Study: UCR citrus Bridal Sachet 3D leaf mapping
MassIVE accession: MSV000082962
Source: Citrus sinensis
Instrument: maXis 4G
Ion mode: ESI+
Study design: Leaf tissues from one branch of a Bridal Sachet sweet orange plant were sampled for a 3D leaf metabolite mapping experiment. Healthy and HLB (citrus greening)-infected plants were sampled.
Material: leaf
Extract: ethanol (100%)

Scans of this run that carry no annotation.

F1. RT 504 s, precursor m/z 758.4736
strong (>30%): 758.477
medium (5-30%): 215.090
weak (<5%): 243.123 754.508 199.093 287.145 232.092 435.210 507.283 210.879 90.065 227.124 755.549 264.104

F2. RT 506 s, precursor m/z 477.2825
strong (>30%): 477.281
medium (5-30%): 304.704 177.110 459.288 359.826 287.151 411.728
weak (<5%): 199.100 140.996 467.804 420.883 233.078 369.982 474.347

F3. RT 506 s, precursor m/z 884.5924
strong (>30%): 884.599 277.215
medium (5-30%): 233.188 165.089 279.167 133.081 447.270 87.040 485.232 497.388 89.052 150.063 486.309 97.063

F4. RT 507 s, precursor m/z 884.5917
strong (>30%): 884.594 89.053
medium (5-30%): 234.191 874.404 233.184 147.070 148.083 530.762 133.060 741.785 149.097 869.570 134.088 495.846

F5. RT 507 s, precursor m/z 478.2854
strong (>30%): 478.284
medium (5-30%): 121.062 89.057 227.117 144.077 363.179 203.114 409.058 476.282 219.118 277.215 210.110 279.155 403.249

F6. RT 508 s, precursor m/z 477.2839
strong (>30%): 477.284
medium (5-30%): 475.278 467.794 474.359 102.058 467.292 113.123 165.093 233.136 298.166 210.112
weak (<5%): 417.995 432.006 326.205

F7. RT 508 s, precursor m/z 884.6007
strong (>30%): 884.599
medium (5-30%): 133.081 868.589 867.570 277.219 233.189 211.131 121.067 713.483 792.737 90.060 795.140 560.390 191.116

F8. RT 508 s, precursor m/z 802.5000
strong (>30%): 802.495
medium (5-30%): 798.537 89.055 551.304 552.299 798.575
weak (<5%): 276.112 479.249 234.196 347.158 111.061 277.211 800.565 436.202

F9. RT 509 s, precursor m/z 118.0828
strong (>30%): 118.082
medium (5-30%): 114.510

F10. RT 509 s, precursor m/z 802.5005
strong (>30%): 802.500
medium (5-30%): 798.557 375.202 331.169 277.213 551.300 799.559
weak (<5%): 155.066 691.732 799.615 273.120 479.244 798.507 227.130

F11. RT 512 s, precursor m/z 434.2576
strong (>30%): 434.259
medium (5-30%): 177.104 265.166 204.107 355.270 409.227 189.967 147.085 328.959 131.004 416.234 89.057 431.758 428.032

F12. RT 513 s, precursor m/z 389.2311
strong (>30%): 389.232 387.218
medium (5-30%): 219.993 189.039 228.091 362.925 376.859 155.096 240.120 332.963 166.981 117.991 196.915 207.050

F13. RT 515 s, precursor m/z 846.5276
strong (>30%): 846.524
medium (5-30%): 842.590 391.188 87.039 807.985 843.581 435.239 244.125 118.072 327.926 523.292 155.060 233.182 770.392

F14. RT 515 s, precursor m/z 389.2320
strong (>30%): 389.229 387.220
medium (5-30%): 387.726 133.083 262.124 80.052 371.212 215.018 239.927 387.693 381.185 117.027 283.090 293.944

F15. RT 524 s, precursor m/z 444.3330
strong (>30%): 427.304 315.183 444.339 428.305
medium (5-30%): 233.187 121.062 89.055 316.187 165.092 234.188 133.088 277.231 277.204 345.037

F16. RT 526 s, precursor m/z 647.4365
strong (>30%): 647.442 133.082
medium (5-30%): 233.182 177.107 277.221 255.164 278.222 353.215 234.188 397.231 134.085 265.175 497.353 579.682

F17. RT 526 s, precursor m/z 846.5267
strong (>30%): 846.528
medium (5-30%): 842.566 843.585 140.073 419.230 227.114 807.983 120.982 801.153 200.095 746.205 595.405 433.005 523.235

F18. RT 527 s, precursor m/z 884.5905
strong (>30%): 884.597
medium (5-30%): 133.085 89.053 669.134 382.826 783.497 692.956 247.198 512.802 193.116 203.057 233.076 728.879 333.171

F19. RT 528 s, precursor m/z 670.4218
strong (>30%): 670.422
medium (5-30%): 597.328 199.092 419.223
weak (<5%): 668.480 650.443 287.158 139.069 347.170 598.322 303.137 583.188 230.114 328.191

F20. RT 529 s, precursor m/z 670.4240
strong (>30%): 670.422
medium (5-30%): 127.034
weak (<5%): 667.473 287.143 155.065 215.085 435.221 666.469 347.169 666.950 667.511 647.380 650.468 279.239

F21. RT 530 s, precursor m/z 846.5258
strong (>30%): 846.526
medium (5-30%): 842.590 560.971 808.011 373.003 393.886 441.865 277.099 331.175 632.769 843.545 237.150 429.876 538.772

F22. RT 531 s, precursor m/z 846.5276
strong (>30%): 846.526
medium (5-30%): 842.590 694.805 676.214 808.004 843.515 843.577 508.284 563.974 129.101 290.129 568.832 89.051 407.290

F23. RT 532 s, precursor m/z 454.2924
strong (>30%): 133.083 89.056 177.968 254.137 389.720 124.079 188.098 358.986 389.248 368.073 451.304 163.021 356.010 301.157

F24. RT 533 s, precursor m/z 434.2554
strong (>30%): 434.253
medium (5-30%): 431.750 367.214 121.063 431.248 431.886 201.859 347.921 140.007 415.265 222.917 365.147 423.260 189.041

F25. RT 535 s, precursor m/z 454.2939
strong (>30%): 451.293 124.078 165.062 89.055 380.204 236.953 308.175 305.160 408.202 219.119 452.223 293.145 232.102 132.958

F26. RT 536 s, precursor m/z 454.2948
strong (>30%): 89.055 452.301 313.960 80.052 389.222 209.101 451.291 337.151 407.203 117.090 113.135 177.114 80.943 233.130

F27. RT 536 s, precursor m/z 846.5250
strong (>30%): 846.528 842.577
medium (5-30%): 808.001 419.228 825.565 155.066 254.976 279.223 355.876 596.783 844.479 271.157 752.995 843.491

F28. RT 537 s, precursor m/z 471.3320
strong (>30%): 471.336 359.207 89.053 121.062
medium (5-30%): 277.217 321.237 177.111 464.804 167.034 111.066 271.159 305.798 147.074 114.130

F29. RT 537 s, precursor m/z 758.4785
strong (>30%): 758.476
medium (5-30%): 755.533 435.201 685.373 133.084 262.103 754.510 391.199
weak (<5%): 739.819 507.276 288.192 420.270 583.942 551.311

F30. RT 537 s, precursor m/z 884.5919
strong (>30%): 884.597 233.189
medium (5-30%): 133.086 259.203 868.576 89.054 234.196 277.222 337.856 105.067 366.277 90.061 175.098 779.336
